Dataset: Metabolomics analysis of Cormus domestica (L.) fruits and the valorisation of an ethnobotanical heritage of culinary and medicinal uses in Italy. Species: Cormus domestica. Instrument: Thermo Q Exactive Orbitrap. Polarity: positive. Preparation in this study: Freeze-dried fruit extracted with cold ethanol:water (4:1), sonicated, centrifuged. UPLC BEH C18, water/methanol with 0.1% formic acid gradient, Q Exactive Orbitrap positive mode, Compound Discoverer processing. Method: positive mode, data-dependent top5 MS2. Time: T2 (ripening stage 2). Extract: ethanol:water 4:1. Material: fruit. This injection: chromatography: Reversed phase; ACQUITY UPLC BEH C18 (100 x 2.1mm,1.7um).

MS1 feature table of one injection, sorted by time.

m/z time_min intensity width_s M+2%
457.1101 5.63 1.8e6 3 -
263.1252 5.63 1.6e6 6 -
211.1304 5.63 1.0e6 2 -
332.2581 5.63 9.0e5 3 -
295.1515 5.64 6.1e6 4 -
193.1223 5.64 2.3e6 4 -
133.1010 5.64 1.8e6 5 -
331.1727 5.64 1.6e6 4 -
277.1409 5.64 1.6e6 4 -
255.1587 5.64 1.4e6 5 -
390.2118 5.64 1.4e6 4 -
437.1440 5.64 1.3e6 3 -
336.2014 5.64 1.2e6 6 -
232.1905 5.64 9.0e5 3 -
105.0698 5.64 8.0e5 6 -
364.2326 5.64 7.9e5 7 -
241.1433 5.64 7.4e5 11 -
151.1116 5.65 4.7e6 6 -
111.0803 5.65 2.6e6 6 -
93.0698 5.65 1.8e6 4 -
482.2592 5.65 1.0e6 4 -
229.0745 5.67 5.3e6 4 -
83.0854 5.67 3.5e6 4 -
487.2146 5.67 3.3e6 5 -
511.1692 5.67 2.9e6 4 -
253.0410 5.67 2.6e6 3 -
324.2015 5.67 2.4e6 4 -
245.0469 5.67 2.2e6 3 -
352.2327 5.67 1.9e6 6 -
465.1732 5.67 1.8e6 3 -
265.1640 5.67 1.8e6 3 -
143.0337 5.67 1.7e6 6 -
325.1128 5.67 1.6e6 5 -
233.0855 5.67 1.4e6 3 -
255.0379 5.67 1.4e6 3 -
207.1589 5.67 1.3e6 11 -
480.1285 5.67 1.1e6 3 -
535.1358 5.67 1.1e6 3 -
481.1355 5.67 9.9e5 3 -
405.8161 5.67 9.1e5 3 -
81.0697 5.67 9.0e5 6 -
257.0366 5.67 8.9e5 3 -
527.1417 5.67 7.2e5 3 -
247.0472 5.67 7.1e5 3 -
71.0490 5.67 6.7e5 6 -
265.1521 5.68 6.1e6 4 -
243.1701 5.68 4.4e6 4 -
507.2045 5.69 4.4e6 3 -
502.2491 5.69 2.1e6 3 -
488.2697 5.69 2.0e6 4 -
143.1065 5.69 1.6e6 10 -
103.0752 5.69 1.3e6 80 -
413.2143 5.69 9.4e5 8 -
345.1307 5.69 9.1e5 8 -
309.1906 5.71 7.1e6 4 -
111.1167 5.71 6.9e6 4 -
129.1272 5.71 6.5e6 4 -
229.1407 5.71 5.3e6 12 -
147.1377 5.71 4.8e6 4 -
213.1456 5.71 3.7e6 5 -
255.0987 5.71 3.4e6 4 -
173.1534 5.71 2.2e6 4 -
555.1957 5.71 1.4e6 3 -
509.1987 5.71 1.3e6 3 -
191.1640 5.71 8.6e5 5 -
165.0910 5.71 7.2e5 13 -
524.1545 5.71 6.8e5 3 -
231.1589 5.72 6.4e6 3 -
410.2382 5.72 2.0e6 3 -
257.1721 5.72 1.3e6 4 -
195.1378 5.72 1.1e6 5 -
427.1572 5.72 1.0e6 3 -
467.1522 5.72 8.5e5 4 -
279.1570 5.72 8.1e5 12 -
292.2269 5.74 3.5e6 3 -
443.2248 5.74 1.8e6 4 -
341.1932 5.74 9.4e5 3 -
371.1674 5.75 5.5e6 7 -
249.1095 5.75 2.8e6 5 -
227.1276 5.75 2.3e6 5 -
435.0918 5.75 1.3e6 3 -
457.0737 5.75 9.6e5 3 -
325.1620 5.75 9.5e5 26 -
366.2122 5.75 8.6e5 7 -
272.1854 5.75 7.2e5 6 -
419.0945 5.76 4.8e6 5 -
147.0439 5.76 3.3e6 4 -
131.0337 5.76 2.6e6 5 -
318.2273 5.76 2.4e6 6 -
267.1201 5.76 2.2e6 6 -
414.1391 5.76 1.9e6 5 -
179.0702 5.76 1.8e6 5 -
235.0598 5.76 1.6e6 4 -
215.0549 5.76 1.6e6 4 -
373.3170 5.76 1.5e6 3 -
275.0524 5.76 1.1e6 3 -
545.1989 5.78 3.6e6 3 -
173.1170 5.78 1.4e6 8 -
163.0752 5.78 1.3e6 5 -
197.0780 5.78 1.2e6 10 -
342.2638 5.78 8.8e5 6 -
177.0910 5.78 8.1e5 3 -
355.1725 5.79 7.2e6 6 -
360.2555 5.79 4.8e6 3 -
155.1065 5.79 4.6e6 5 -
262.2011 5.79 3.2e6 4 -
127.0752 5.79 2.7e6 4 -
697.5218 5.79 2.7e6 3 -
137.0596 5.79 2.3e6 4 -
99.0803 5.79 2.2e6 5 -
719.5036 5.79 1.2e6 3 -
627.2408 5.79 1.0e6 4 -
385.1830 5.79 1.0e6 23 -
297.1673 5.79 9.0e5 8 -
215.1279 5.79 7.0e5 6 -
173.0808 5.80 6.7e6 4 -
201.1120 5.80 5.7e6 4 -
127.1116 5.80 4.9e6 6 -
401.2143 5.80 4.5e6 4 -
155.0701 5.80 2.8e6 4 -
109.0647 5.80 2.4e6 5 -
379.2324 5.80 1.6e6 3 -
303.0750 5.80 1.4e6 3 -
350.2176 5.80 1.4e6 5 -
199.1691 5.80 9.9e5 5 -
187.0964 5.80 8.9e5 3 -
318.1909 5.80 8.2e5 6 -
153.1272 5.82 7.3e6 4 -
171.1377 5.82 4.9e6 3 -
512.2699 5.82 4.7e6 4 -
323.1463 5.82 1.8e6 6 -
495.2432 5.82 1.0e6 5 -
533.1992 5.82 7.9e5 3 -
233.1145 5.83 1.6e6 7 -
267.1565 5.83 1.1e6 4 -
265.1045 5.83 9.8e5 11 -
417.1176 5.84 4.4e6 3 -
253.1044 5.84 4.1e6 4 -
167.1040 5.84 2.2e6 4 -
439.0997 5.84 1.3e6 3 -
162.9915 5.84 1.3e6 22 -
243.1226 5.84 1.0e6 4 -
409.1829 5.84 1.0e6 6 -
276.1805 5.84 8.1e5 3 -
248.1491 5.84 6.8e5 4 -
281.1722 5.86 4.4e6 3 -
273.1671 5.86 4.1e6 10 -
237.1458 5.86 1.6e6 3 -
321.1307 5.86 1.2e6 4 -
251.1851 5.86 1.1e6 10 -
313.1620 5.87 5.9e6 4 -
471.0894 5.87 4.9e6 3 -
107.0702 5.87 1.7e6 8 -
299.1827 5.87 1.5e6 3 -
208.1905 5.87 1.4e6 6 -
341.1932 5.87 1.1e6 5 -
471.2198 5.87 1.0e6 6 -
259.1902 5.87 9.7e5 3 -
411.1986 5.87 9.2e5 10 -
180.1592 5.87 6.8e5 6 -
449.1063 5.88 5.7e6 3 -
177.0544 5.88 3.3e6 3 -
216.1593 5.88 2.5e6 3 -
131.0338 5.88 1.8e6 3 -
143.0337 5.88 1.7e6 27 -
209.0809 5.88 1.7e6 3 -
444.1498 5.88 1.4e6 3 -
215.0548 5.88 1.1e6 5 -
287.0547 5.88 7.9e5 3 -
101.0960 5.88 7.7e5 68 -
302.6908 5.90 6.0e6 4 -
611.4853 5.90 4.0e6 4 -
583.4540 5.90 2.6e6 4 -
604.3830 5.90 1.6e6 4 -
427.1572 5.91 1.2e6 3 -
451.1573 5.91 1.2e6 3 -
207.0988 5.91 1.1e6 8 -
127.1116 5.92 6.3e6 4 -
295.1516 5.92 6.0e6 4 -
145.1222 5.92 2.8e6 4 -
171.1378 5.92 1.9e6 4 -
318.2274 5.92 1.2e6 4 -
277.1410 5.92 1.1e6 6 -
332.2582 5.92 1.0e6 3 -
318.1909 5.92 9.2e5 4 -
225.1486 5.92 8.6e5 5 -
239.1251 5.94 5.3e6 4 -
299.1466 5.94 3.8e6 3 -
257.1357 5.94 2.8e6 7 -
275.0912 5.94 2.7e6 3 -
225.1093 5.94 1.8e6 4 -
459.1260 5.94 1.4e6 3 -
461.8564 5.94 1.2e6 3 -
149.0960 5.94 8.6e5 6 -
289.1644 5.95 6.7e6 3 -
321.1307 5.95 4.7e6 3 -
473.1991 5.95 4.5e6 3 -
169.1222 5.95 4.0e6 11 -
183.0780 5.95 1.5e6 6 -
627.2409 5.95 1.4e6 3 -
